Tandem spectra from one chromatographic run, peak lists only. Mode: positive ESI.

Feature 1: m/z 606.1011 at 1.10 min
pk 97.0278 59, pk 138.0564 77, pk 139.0597 44, pk 144.0635 57, pk 152.0565 999, pk 152.0714 137, pk 152.0828 87, pk 153.0545 60, pk 162.0734 45, pk 186.0727 69, pk 204.0844 181, pk 233.0057 40, pk 242.9953 40, pk 268.9250 41, pk 281.1245 66, pk 299.1195 46, pk 325.0363 72, pk 436.9696 50, pk 444.0296 759, pk 444.1250 41, pk 445.0390 185, pk 445.1353 41

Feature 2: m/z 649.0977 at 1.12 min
pk 97.0286 486, pk 113.0423 33, pk 120.0889 29, pk 195.0068 27, pk 213.0139 241, pk 227.0664 55, pk 255.0555 35, pk 271.0882 27, pk 309.0925 27, pk 325.0442 999, pk 325.0787 52, pk 325.0979 82, pk 326.0509 41, pk 396.9787 29, pk 397.2014 27, pk 400.9704 49, pk 417.9179 27, pk 437.7827 29, pk 458.9086 33, pk 469.0877 27, pk 540.0973 30, pk 635.0886 33

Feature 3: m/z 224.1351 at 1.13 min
pk 81.0341 142, pk 84.0408 133, pk 91.0540 951, pk 93.0695 999, pk 93.0834 133, pk 103.0530 235, pk 109.0627 133, pk 119.0484 214, pk 121.0643 910, pk 121.0790 125, pk 121.1535 137, pk 122.0647 125, pk 131.0651 129, pk 149.0213 202, pk 151.1252 146, pk 155.9831 133, pk 164.0791 129, pk 165.0565 894, pk 178.0836 137, pk 187.0498 125, pk 209.0852 129, pk 222.0786 226

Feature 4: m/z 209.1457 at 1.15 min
pk 91.0534 100, pk 95.0506 123, pk 97.0097 108, pk 102.0383 111, pk 106.9848 131, pk 111.0654 108, pk 118.0360 96, pk 118.0443 135, pk 121.0807 131, pk 121.8990 111, pk 122.1178 999, pk 123.0561 104, pk 125.0030 138, pk 126.0544 96, pk 145.0489 115, pk 151.0801 96, pk 165.0728 131, pk 166.9564 96, pk 181.0997 104, pk 186.1632 138, pk 194.1143 108, pk 197.1203 100

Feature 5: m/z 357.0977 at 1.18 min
pk 110.0642 148, pk 113.0153 223, pk 137.0592 148, pk 142.0201 257, pk 202.0945 152, pk 207.0544 354, pk 223.1018 240, pk 243.9885 148, pk 253.0594 228, pk 253.0727 240, pk 255.1191 169, pk 268.0804 253, pk 268.1198 152, pk 290.7751 181, pk 295.0895 632, pk 312.1370 868, pk 313.1020 999, pk 313.1411 392, pk 314.1075 375, pk 341.1568 156, pk 355.1512 232, pk 355.2083 223

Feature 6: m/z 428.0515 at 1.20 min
pk 84.0464 52, pk 84.0815 89, pk 119.0377 49, pk 119.0544 51, pk 127.0964 48, pk 130.0803 46, pk 136.0621 999, pk 137.0617 58, pk 146.0369 48, pk 150.9709 46, pk 162.0793 63, pk 204.0601 49, pk 216.0866 51, pk 227.0701 144, pk 232.1373 55, pk 266.1073 80, pk 312.0438 51, pk 331.1457 49, pk 334.0240 65, pk 348.0678 188, pk 348.0799 80, pk 382.1647 109

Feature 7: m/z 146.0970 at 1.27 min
pk 84.0465 795, pk 86.0597 999, pk 86.0766 283, pk 87.0408 228, pk 87.0479 283, pk 100.1176 315, pk 103.0366 126, pk 104.0772 197, pk 130.0838 189, pk 130.0943 165, pk 136.9660 205, pk 146.0932 708

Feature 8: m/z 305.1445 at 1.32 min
pk 82.0640 147, pk 108.0712 181, pk 116.0668 130, pk 117.0585 123, pk 124.0396 202, pk 133.0767 222, pk 149.0717 294, pk 151.0602 202, pk 161.0723 168, pk 163.0894 168, pk 175.1079 161, pk 191.0799 589, pk 209.0933 312, pk 215.0838 178, pk 227.1023 999, pk 233.0889 202, pk 248.9729 127, pk 269.1102 236, pk 286.1346 205, pk 286.1576 140, pk 287.1209 695, pk 288.1253 257

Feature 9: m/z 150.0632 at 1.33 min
pk 85.0077 54, pk 85.0472 80, pk 87.0258 406, pk 87.0316 380, pk 89.0286 61, pk 91.0198 66, pk 102.0549 610, pk 104.0525 999, pk 104.9991 101, pk 105.0130 136, pk 105.0242 61, pk 105.0430 54, pk 116.9773 75, pk 117.0518 89, pk 122.0444 87, pk 122.0691 122, pk 124.0771 54, pk 133.0303 249, pk 133.0377 213, pk 134.0348 89, pk 136.0324 70, pk 150.0601 101

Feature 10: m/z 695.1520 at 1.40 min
pk 136.0615 426, pk 137.0647 32, pk 348.0706 999, pk 348.1093 49, pk 349.0743 114, pk 350.0724 29

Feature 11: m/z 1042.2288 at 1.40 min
pk 136.0618 57, pk 348.0699 999, pk 348.1284 32, pk 349.0735 137, pk 695.1295 198, pk 696.1384 83, pk 697.1368 21

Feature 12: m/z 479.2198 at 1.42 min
pk 121.0857 47, pk 127.0326 204, pk 127.0463 42, pk 136.0601 46, pk 136.0717 85, pk 152.0695 49, pk 186.1063 282, pk 208.9214 37, pk 217.9810 42, pk 230.0981 999, pk 231.1006 158, pk 232.0915 75, pk 232.1116 40, pk 246.0444 39, pk 262.0385 40, pk 296.0588 47, pk 301.1031 40, pk 333.2354 50, pk 346.1456 40, pk 380.1418 49, pk 435.2111 79, pk 435.2249 89

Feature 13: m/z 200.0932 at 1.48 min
pk 86.0572 95, pk 99.0483 86, pk 104.0491 86, pk 113.0195 92, pk 131.9739 241, pk 133.9887 86, pk 136.9513 235, pk 141.0111 999, pk 141.0248 164, pk 148.9725 95, pk 148.9916 161, pk 151.0029 89, pk 154.0581 98, pk 154.0771 98, pk 154.9867 134, pk 159.9658 92, pk 159.9871 95, pk 160.0994 95, pk 164.9469 101, pk 167.0019 86, pk 176.9846 143, pk 179.0147 113

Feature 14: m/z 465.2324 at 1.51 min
pk 84.0440 77, pk 86.0603 22, pk 87.0431 38, pk 104.0703 105, pk 130.0472 41, pk 170.0797 65, pk 187.1097 34, pk 198.0782 51, pk 215.1032 22, pk 216.0868 215, pk 217.0869 24, pk 232.0752 24, pk 233.1132 999, pk 234.1156 80

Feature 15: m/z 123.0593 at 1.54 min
pk 78.0332 68, pk 79.0443 15, pk 80.0494 582, pk 81.0539 46, pk 81.0637 20, pk 96.0439 136, pk 97.0471 15, pk 106.0292 34, pk 123.0554 999

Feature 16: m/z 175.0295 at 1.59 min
pk 84.0436 161, pk 98.0574 238, pk 105.0210 272, pk 107.0466 203, pk 111.0085 831, pk 112.0420 210, pk 114.9989 203, pk 117.0104 168, pk 127.0187 251, pk 128.1250 259, pk 129.0149 726, pk 133.0123 210, pk 139.0018 999, pk 139.0268 238, pk 140.0089 349, pk 147.0246 196, pk 148.9931 230, pk 149.0080 175, pk 149.0323 182, pk 155.0286 189, pk 163.0864 245, pk 167.0513 168

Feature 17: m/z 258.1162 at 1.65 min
pk 84.0446 999, pk 85.0489 72, pk 126.0767 40, pk 129.0658 199, pk 129.0768 101, pk 130.0488 717, pk 132.0634 80, pk 146.1072 42, pk 147.0786 85, pk 166.0506 71, pk 167.0806 68, pk 174.9855 49, pk 176.9857 103, pk 177.0111 34, pk 191.0277 35, pk 194.9897 74, pk 195.0763 125, pk 200.0887 38, pk 206.9303 38, pk 241.0789 180, pk 241.0828 163, pk 242.0886 97

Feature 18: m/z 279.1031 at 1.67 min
pk 102.9487 134, pk 130.0871 192, pk 132.9950 78, pk 135.9449 104, pk 136.9532 147, pk 144.0282 104, pk 148.9892 99, pk 149.0234 999, pk 149.0493 96, pk 153.9500 140, pk 153.9601 132, pk 176.9820 998, pk 179.0004 236, pk 180.9752 81, pk 194.9918 98, pk 196.0039 125, pk 197.0065 176, pk 203.0014 230, pk 216.1192 98, pk 219.0616 339, pk 236.0334 117, pk 262.1264 85

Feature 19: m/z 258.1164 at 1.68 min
pk 84.0440 999, pk 101.0699 37, pk 102.0530 64, pk 112.0387 35, pk 125.0029 32, pk 129.0679 158, pk 130.0500 747, pk 130.0700 97, pk 131.0530 80, pk 147.0750 133, pk 158.9702 34, pk 159.9796 37, pk 167.0832 107, pk 168.0916 32, pk 176.9856 72, pk 194.9895 29, pk 195.0749 141, pk 213.0896 53, pk 223.0660 38, pk 223.0876 44, pk 241.0828 166, pk 243.0863 32

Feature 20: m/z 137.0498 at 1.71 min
pk 82.0404 10, pk 82.0626 32, pk 82.0862 23, pk 91.0534 25, pk 92.0222 62, pk 94.0399 21, pk 95.0371 27, pk 108.0611 20, pk 108.0865 29, pk 110.0144 14, pk 110.0354 246, pk 111.0380 21, pk 111.1493 9, pk 112.0506 37, pk 119.0076 12, pk 119.0357 316, pk 119.0577 39, pk 120.0402 32, pk 125.9599 23, pk 131.8549 12, pk 137.0458 999

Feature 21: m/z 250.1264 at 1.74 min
pk 84.0445 120, pk 84.0511 68, pk 89.0382 70, pk 91.0521 55, pk 104.0484 176, pk 106.0630 49, pk 118.0638 84, pk 121.0750 999, pk 122.0349 46, pk 122.0595 42, pk 122.0807 50, pk 123.0553 47, pk 129.0190 56, pk 130.0490 172, pk 145.0781 122, pk 159.0900 88, pk 162.0370 107, pk 187.0853 392, pk 232.1068 434, pk 232.1301 81, pk 233.0917 310, pk 233.1114 126

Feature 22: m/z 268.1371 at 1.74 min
pk 84.0448 283, pk 93.0568 52, pk 94.0651 842, pk 95.0488 65, pk 95.0690 72, pk 104.0494 85, pk 106.0655 122, pk 121.0764 999, pk 122.0602 370, pk 122.0790 113, pk 123.0676 270, pk 129.0655 53, pk 130.0496 222, pk 137.0445 89, pk 139.0874 63, pk 175.0862 52, pk 186.1014 53, pk 187.0863 128, pk 232.1073 530, pk 233.0925 147, pk 233.1092 131, pk 250.1194 129

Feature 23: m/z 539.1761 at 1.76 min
pk 121.0774 315, pk 123.0666 184, pk 225.0717 237, pk 226.0723 165, pk 227.0594 400, pk 232.1059 172, pk 233.1105 175, pk 250.1172 506, pk 250.1631 212, pk 251.1242 587, pk 252.1230 225, pk 253.9499 553, pk 268.1288 653, pk 269.1295 300, pk 271.0818 272, pk 273.0703 999, pk 281.0749 150, pk 281.9410 365, pk 285.0167 169, pk 299.9571 159, pk 410.9683 144, pk 412.0956 980

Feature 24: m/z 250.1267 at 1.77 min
pk 84.0454 270, pk 89.0378 135, pk 91.0527 64, pk 96.0416 39, pk 104.0486 104, pk 106.0678 39, pk 121.0767 999, pk 122.0791 137, pk 130.0493 195, pk 135.0578 43, pk 159.0941 50, pk 186.0991 48, pk 186.1172 33, pk 187.0835 154, pk 187.0924 132, pk 187.0991 127, pk 188.0917 64, pk 205.0926 41, pk 232.1077 516, pk 233.0914 263, pk 233.1123 49, pk 248.1042 49

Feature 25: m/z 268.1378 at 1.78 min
pk 84.0447 179, pk 91.0546 44, pk 93.0562 76, pk 94.0652 708, pk 95.0683 59, pk 104.0495 103, pk 106.0655 84, pk 109.0752 43, pk 121.0762 999, pk 122.0602 275, pk 122.0792 110, pk 123.0672 251, pk 129.0661 35, pk 130.0499 219, pk 131.0542 34, pk 139.0871 59, pk 175.0866 52, pk 187.0863 97, pk 232.1080 487, pk 233.0931 135, pk 233.1113 78, pk 250.1210 119

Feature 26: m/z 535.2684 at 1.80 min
pk 94.0644 135, pk 121.0766 269, pk 122.0613 53, pk 123.0681 71, pk 130.0495 60, pk 232.1072 214, pk 233.0960 23, pk 233.1128 32, pk 250.1188 865, pk 250.1438 80, pk 251.1227 95, pk 268.1290 999, pk 268.1649 48, pk 268.1801 21, pk 269.1315 108

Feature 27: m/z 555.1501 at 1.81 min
pk 84.0450 133, pk 121.0756 172, pk 122.0698 121, pk 123.0680 133, pk 152.0336 133, pk 171.0098 125, pk 185.1015 137, pk 197.0923 145, pk 220.1106 125, pk 232.1044 247, pk 250.1195 999, pk 253.9955 125, pk 255.0041 125, pk 263.1225 125, pk 268.1298 862, pk 271.9859 184, pk 272.0948 129, pk 290.1108 729, pk 290.1377 196, pk 324.0910 474, pk 428.0364 180, pk 544.1319 121

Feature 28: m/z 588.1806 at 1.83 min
pk 196.0064 240, pk 212.0101 289, pk 239.0167 235, pk 250.1159 792, pk 252.0464 415, pk 268.1209 879, pk 278.0561 295, pk 281.0609 229, pk 292.0364 732, pk 322.0559 224, pk 323.0559 268, pk 323.0688 218, pk 324.0819 355, pk 421.0985 295, pk 433.0793 224, pk 552.1370 224, pk 553.1498 682, pk 553.1700 535, pk 554.1558 300, pk 570.1555 797, pk 571.1569 999, pk 574.1554 229

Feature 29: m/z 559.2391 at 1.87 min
pk 94.0635 51, pk 121.0753 413, pk 122.0588 85, pk 122.0794 67, pk 123.0688 32, pk 130.0453 42, pk 130.0510 48, pk 164.9843 29, pk 232.1098 198, pk 233.0907 36, pk 233.1070 42, pk 250.1181 748, pk 250.1579 41, pk 251.1206 264, pk 252.1205 39, pk 268.1303 999, pk 268.1590 122, pk 269.1340 131, pk 269.1509 28, pk 290.1123 197, pk 291.1064 44, pk 541.2006 42

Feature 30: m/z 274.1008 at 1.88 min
pk 84.0436 207, pk 97.0279 603, pk 109.0300 217, pk 109.0467 148, pk 114.0562 313, pk 114.0591 287, pk 130.0494 779, pk 130.0601 181, pk 131.0539 155, pk 142.0480 269, pk 154.0486 160, pk 164.0679 168, pk 174.9930 168, pk 176.9865 523, pk 184.0618 179, pk 192.0656 463, pk 194.9959 205, pk 221.0129 197, pk 226.0724 261, pk 238.0714 999, pk 238.0968 168, pk 256.0826 391

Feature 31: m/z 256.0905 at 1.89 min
pk 86.0986 144, pk 88.9506 98, pk 97.0289 125, pk 109.0384 136, pk 116.0718 106, pk 116.9707 82, pk 126.0649 999, pk 127.0687 73, pk 130.0820 87, pk 133.9036 76, pk 135.0949 84, pk 142.0655 174, pk 147.9988 76, pk 168.0778 112, pk 169.0974 84, pk 174.9823 76, pk 177.0233 87, pk 186.1318 87, pk 192.1125 79, pk 202.0009 82, pk 210.0713 76, pk 238.0685 95

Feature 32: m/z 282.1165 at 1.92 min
pk 84.0436 999, pk 92.0641 216, pk 108.0432 928, pk 109.0752 209, pk 130.0505 800, pk 131.0593 234, pk 135.0544 425, pk 135.9429 305, pk 136.0391 939, pk 136.9517 312, pk 137.0471 981, pk 149.0236 400, pk 153.0674 425, pk 153.9559 340, pk 175.0870 935, pk 176.0917 287, pk 178.9985 397, pk 199.0491 255, pk 219.0776 804, pk 264.0963 283, pk 265.0853 195, pk 280.1025 496

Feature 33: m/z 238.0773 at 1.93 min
pk 78.9939 180, pk 88.9535 180, pk 97.0082 143, pk 110.0617 348, pk 125.0004 999, pk 130.0524 360, pk 134.0613 149, pk 135.9449 149, pk 135.9878 186, pk 148.9949 335, pk 149.0529 155, pk 153.9612 186, pk 164.0634 130, pk 167.0058 211, pk 176.9881 515, pk 177.0294 230, pk 179.0761 161, pk 191.0742 192, pk 192.0658 186, pk 199.1068 155, pk 201.0882 155, pk 228.0874 155

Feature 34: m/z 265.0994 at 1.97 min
pk 83.0495 866, pk 94.0613 999, pk 101.0326 273, pk 130.0646 242, pk 139.0846 219, pk 143.0554 273, pk 149.9625 273, pk 151.1252 226, pk 153.0439 421, pk 163.9631 421, pk 164.0634 234, pk 176.9887 250, pk 182.9232 250, pk 185.0453 211, pk 195.9871 234, pk 196.9268 226, pk 210.9819 219, pk 218.0939 250, pk 226.0644 312, pk 232.1085 468, pk 237.0586 234, pk 238.9006 492

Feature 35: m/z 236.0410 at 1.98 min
pk 106.9927 201, pk 107.0703 222, pk 108.9572 222, pk 116.0717 270, pk 117.1081 215, pk 125.0021 999, pk 137.0466 222, pk 139.0196 250, pk 144.0642 222, pk 153.1057 208, pk 158.0047 208, pk 160.1265 208, pk 165.1003 208, pk 173.0759 250, pk 175.0181 395, pk 176.0308 208, pk 176.9835 479, pk 178.0175 423, pk 178.9983 229, pk 194.9990 520, pk 202.1097 222, pk 219.0241 243

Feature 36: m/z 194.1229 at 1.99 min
pk 85.0514 146, pk 86.9465 136, pk 90.8928 63, pk 92.9224 125, pk 105.0038 178, pk 106.9912 152, pk 107.0495 403, pk 108.1183 183, pk 111.0525 58, pk 112.0987 162, pk 125.0033 303, pk 134.0596 141, pk 135.0166 162, pk 135.0430 999, pk 135.1536 110, pk 136.0628 120, pk 138.0172 78, pk 149.0678 105, pk 153.9536 157, pk 154.0011 58, pk 190.1675 173, pk 194.1249 152

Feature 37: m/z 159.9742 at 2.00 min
pk 77.0387 288, pk 89.0820 272, pk 92.9726 200, pk 94.0711 256, pk 106.0637 240, pk 112.0885 999, pk 113.1123 184, pk 117.0767 72, pk 120.9779 168, pk 125.0013 184, pk 130.9722 200, pk 133.1147 256, pk 136.9518 623, pk 146.9577 304, pk 158.0913 296

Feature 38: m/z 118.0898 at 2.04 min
pk 91.0476 84, pk 102.9434 24, pk 108.9844 128, pk 118.0871 999

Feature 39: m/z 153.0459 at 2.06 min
pk 72.0864 130, pk 80.0477 43, pk 84.9780 39, pk 108.0197 99, pk 109.0259 95, pk 109.1490 91, pk 110.0356 999, pk 110.0569 201, pk 110.0995 114, pk 111.0412 32, pk 117.9462 142, pk 118.9759 134, pk 124.0208 87, pk 127.9503 75, pk 128.0508 67, pk 134.0737 95, pk 135.1127 150, pk 136.0155 296, pk 137.0717 111

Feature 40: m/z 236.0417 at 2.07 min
pk 90.9543 340, pk 106.9919 416, pk 111.0476 237, pk 117.9595 192, pk 125.0013 583, pk 135.9646 192, pk 138.0664 192, pk 139.0178 192, pk 146.0535 192, pk 148.0714 192, pk 148.9926 282, pk 152.0846 186, pk 152.9996 192, pk 153.9772 352, pk 174.9924 237, pk 176.9870 999, pk 177.0009 211, pk 177.1088 211, pk 177.9894 269, pk 193.0279 371, pk 198.0627 199, pk 208.0725 224

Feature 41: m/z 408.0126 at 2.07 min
pk 90.9460 276, pk 162.9678 542, pk 164.0673 181, pk 175.0916 175, pk 179.9731 999, pk 190.9630 255, pk 205.9515 175, pk 205.9691 175, pk 207.9577 441, pk 207.9679 468, pk 208.9715 287, pk 220.9813 191, pk 225.9774 808, pk 249.0392 367, pk 278.1377 191, pk 291.9901 181, pk 306.9972 223, pk 307.9876 632, pk 308.9861 409, pk 309.0090 186, pk 325.9911 733, pk 367.0317 191

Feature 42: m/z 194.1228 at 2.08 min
pk 80.0559 71, pk 81.0024 48, pk 107.0489 547, pk 111.0541 178, pk 125.0013 137, pk 135.0450 999, pk 135.0611 155, pk 135.0806 196, pk 136.0467 369, pk 139.0701 208, pk 152.0638 155, pk 168.0540 89, pk 170.9158 155, pk 180.9801 125, pk 194.1188 375

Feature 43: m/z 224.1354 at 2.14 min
pk 77.0387 123, pk 79.0660 160, pk 91.0527 525, pk 91.0622 137, pk 93.0702 963, pk 102.0476 132, pk 107.0846 151, pk 110.0337 132, pk 119.0497 233, pk 120.0603 119, pk 121.0618 342, pk 122.0359 173, pk 137.0753 132, pk 144.0458 128, pk 155.9735 128, pk 159.0880 132, pk 162.0909 128, pk 165.0255 141, pk 165.0549 999, pk 175.9861 141, pk 178.1167 155, pk 208.0615 146

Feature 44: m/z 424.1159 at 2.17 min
pk 84.0458 103, pk 114.0007 165, pk 128.0160 118, pk 130.0521 85, pk 156.0117 260, pk 162.0197 114, pk 174.0223 180, pk 186.0225 102, pk 192.0328 533, pk 192.0476 104, pk 214.0168 332, pk 232.0247 120, pk 259.0396 568, pk 260.0207 438, pk 277.0476 351, pk 277.0621 126, pk 278.0301 92, pk 295.0597 999, pk 296.0632 117, pk 297.0655 109, pk 349.0697 394, pk 407.0775 85

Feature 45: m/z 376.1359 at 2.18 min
pk 84.0464 367, pk 86.0977 721, pk 130.0436 367, pk 141.0491 544, pk 143.0426 417, pk 143.0645 392, pk 153.0375 379, pk 161.0737 708, pk 184.0485 999, pk 200.0800 379, pk 201.0893 619, pk 231.0613 822, pk 247.0796 784, pk 260.9270 405, pk 269.0981 405, pk 281.8133 442, pk 282.9529 392, pk 325.6557 468, pk 329.1596 392, pk 331.1205 405, pk 333.9232 442, pk 358.1187 683

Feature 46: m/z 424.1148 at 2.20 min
pk 84.0453 84, pk 114.0007 141, pk 128.0152 94, pk 156.0116 170, pk 162.0220 89, pk 174.0234 75, pk 186.0215 157, pk 192.0326 573, pk 193.0366 50, pk 214.0159 195, pk 232.0304 76, pk 259.0387 596, pk 260.0220 286, pk 277.0486 311, pk 295.0593 999, pk 295.0807 101, pk 295.1019 58, pk 296.0628 71, pk 297.0558 51, pk 349.0681 242, pk 350.0718 56, pk 407.0769 72

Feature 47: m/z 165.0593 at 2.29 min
pk 78.0619 34, pk 90.0149 50, pk 91.0541 258, pk 94.0414 35, pk 95.0497 999, pk 95.0804 37, pk 95.1058 33, pk 96.0527 97, pk 103.0549 135, pk 107.0519 54, pk 107.0608 33, pk 109.0643 50, pk 119.0481 492, pk 120.0522 197, pk 120.0687 50, pk 123.0447 687, pk 124.0481 67, pk 124.0588 68, pk 125.0509 33, pk 147.0423 114, pk 148.0472 43, pk 150.9765 33

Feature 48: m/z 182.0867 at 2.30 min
pk 91.0542 715, pk 92.0568 84, pk 94.0417 41, pk 95.0495 232, pk 96.0519 35, pk 103.0544 34, pk 107.0493 199, pk 108.0531 21, pk 109.0679 22, pk 117.0588 27, pk 118.0639 58, pk 119.0495 524, pk 120.0519 58, pk 123.0440 691, pk 124.0474 67, pk 136.0756 999, pk 137.0599 20, pk 137.0793 124, pk 147.0442 165, pk 165.0547 121, pk 166.0581 33

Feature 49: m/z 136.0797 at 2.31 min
pk 91.0538 999, pk 92.0626 73, pk 92.0710 48, pk 105.0437 27, pk 107.0485 228, pk 108.0523 28, pk 109.0650 23, pk 117.0562 26, pk 117.0595 37, pk 118.0660 114, pk 119.0496 308, pk 120.0537 40, pk 136.0759 77

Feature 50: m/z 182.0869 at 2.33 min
pk 77.0381 22, pk 91.0541 737, pk 92.0576 81, pk 94.0433 41, pk 95.0486 207, pk 96.0510 29, pk 103.0555 30, pk 105.0452 21, pk 107.0491 176, pk 109.0650 20, pk 118.0650 48, pk 119.0491 525, pk 120.0537 48, pk 123.0442 659, pk 124.0488 84, pk 136.0759 999, pk 136.1022 23, pk 137.0780 147, pk 147.0447 203, pk 165.0542 98

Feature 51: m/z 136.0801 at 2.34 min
pk 88.9938 22, pk 91.0540 999, pk 92.0592 108, pk 94.0405 26, pk 107.0499 276, pk 107.0744 23, pk 109.0660 28, pk 117.0601 24, pk 118.0625 45, pk 119.0489 221, pk 119.0693 40, pk 120.0514 54

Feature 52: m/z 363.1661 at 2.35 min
pk 91.0539 136, pk 95.0495 53, pk 119.0499 176, pk 123.0444 254, pk 136.0756 577, pk 137.0808 23, pk 147.0440 119, pk 165.0549 700, pk 166.0564 72, pk 182.0815 999, pk 183.0849 154

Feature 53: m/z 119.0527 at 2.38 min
pk 81.0369 94, pk 87.0036 94, pk 89.0358 63, pk 90.0381 97, pk 91.0543 999, pk 94.1275 28, pk 102.0414 88, pk 113.9605 77, pk 117.0601 74

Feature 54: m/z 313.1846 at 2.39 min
pk 86.0968 155, pk 91.0548 336, pk 91.0782 23, pk 95.0484 220, pk 107.0482 42, pk 119.0499 243, pk 119.0777 33, pk 120.0517 36, pk 123.0444 296, pk 132.1017 255, pk 136.0754 884, pk 137.0812 89, pk 147.0440 156, pk 165.0541 952, pk 165.0734 134, pk 166.0569 51, pk 182.0814 999, pk 182.1061 41, pk 182.1233 26, pk 183.0798 92, pk 183.0880 74, pk 245.1064 26

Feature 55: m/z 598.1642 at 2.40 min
pk 116.9624 234, pk 132.0994 226, pk 136.0740 814, pk 165.0491 242, pk 176.9927 282, pk 182.0774 250, pk 184.9828 298, pk 194.0140 258, pk 254.0053 250, pk 267.0679 234, pk 320.1185 403, pk 330.0434 226, pk 334.1666 226, pk 334.9562 242, pk 352.1983 258, pk 367.0580 314, pk 392.9414 250, pk 417.0602 830, pk 417.0751 999, pk 462.0356 242, pk 485.1201 282, pk 517.8226 250

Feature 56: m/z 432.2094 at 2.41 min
pk 92.0497 200, pk 106.0653 257, pk 121.0765 654, pk 122.0775 186, pk 137.0717 148, pk 166.0536 93, pk 172.1006 241, pk 186.1035 285, pk 199.1246 145, pk 202.0966 96, pk 208.0603 142, pk 232.1114 252, pk 233.0991 129, pk 250.1210 999, pk 257.9927 107, pk 266.1154 375, pk 267.1180 96, pk 274.0868 134, pk 308.0060 99, pk 389.1818 296, pk 390.1874 205, pk 430.1815 391

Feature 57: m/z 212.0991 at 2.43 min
pk 101.0695 100, pk 106.0369 64, pk 108.0425 999, pk 109.0739 177, pk 120.0435 109, pk 125.8877 32, pk 126.0539 549, pk 128.0715 95, pk 140.0575 114, pk 155.0457 141, pk 171.8697 50, pk 184.0865 36

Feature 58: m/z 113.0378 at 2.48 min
pk 85.8991 21, pk 95.0252 198, pk 96.0079 999, pk 99.0132 99

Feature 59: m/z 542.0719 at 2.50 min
pk 219.9685 241, pk 219.9802 306, pk 220.9844 370, pk 238.9774 676, pk 244.9770 364, pk 246.0932 359, pk 256.9843 635, pk 257.9843 435, pk 271.0226 317, pk 278.9808 259, pk 296.9865 323, pk 297.9820 300, pk 317.0045 999, pk 318.0161 317, pk 334.0011 364, pk 335.0549 300, pk 358.0085 300, pk 370.0109 276, pk 371.0145 546, pk 400.0165 282, pk 411.0223 259, pk 444.9390 264

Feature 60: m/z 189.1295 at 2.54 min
pk 83.8738 60, pk 83.9271 35, pk 84.0439 999, pk 84.0525 482, pk 84.0829 159, pk 97.0278 109, pk 102.0553 134, pk 121.9835 144, pk 125.9650 144, pk 130.0497 621, pk 130.0679 268, pk 131.9164 65, pk 132.9841 204, pk 134.9774 169, pk 146.9614 154, pk 148.0602 164, pk 168.0639 80, pk 172.0946 512, pk 172.1066 144, pk 173.0940 144

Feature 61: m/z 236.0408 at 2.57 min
pk 86.0950 163, pk 107.0513 184, pk 108.0419 189, pk 110.0642 174, pk 120.9661 158, pk 122.0613 174, pk 124.9996 310, pk 125.0193 268, pk 136.9516 168, pk 143.0133 210, pk 148.9874 279, pk 153.0053 200, pk 153.9543 226, pk 158.9818 210, pk 159.9812 158, pk 164.0682 268, pk 176.9849 999, pk 179.0004 394, pk 192.0716 268, pk 193.0259 452, pk 194.9918 158, pk 220.0697 174

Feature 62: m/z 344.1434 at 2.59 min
pk 95.0480 137, pk 103.0543 87, pk 113.0451 69, pk 116.0668 90, pk 119.0442 127, pk 120.0585 77, pk 121.0646 96, pk 123.0428 220, pk 128.0714 87, pk 148.0812 93, pk 155.0750 69, pk 182.0818 261, pk 194.0813 78, pk 220.9819 115, pk 280.1138 512, pk 280.1387 78, pk 298.1238 59, pk 308.1128 565, pk 309.1158 60, pk 326.1227 999, pk 327.1360 167, pk 328.1245 86

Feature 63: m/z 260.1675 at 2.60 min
pk 84.9625 253, pk 86.1081 470, pk 90.9482 455, pk 97.9695 239, pk 130.0431 418, pk 137.9513 283, pk 141.9626 418, pk 146.9630 425, pk 147.0771 656, pk 151.0010 231, pk 153.9557 716, pk 159.9672 589, pk 159.9822 253, pk 161.0110 246, pk 171.0078 246, pk 174.9890 447, pk 176.9791 999, pk 182.9749 298, pk 185.9878 432, pk 194.9991 328, pk 218.0137 515, pk 232.9752 239
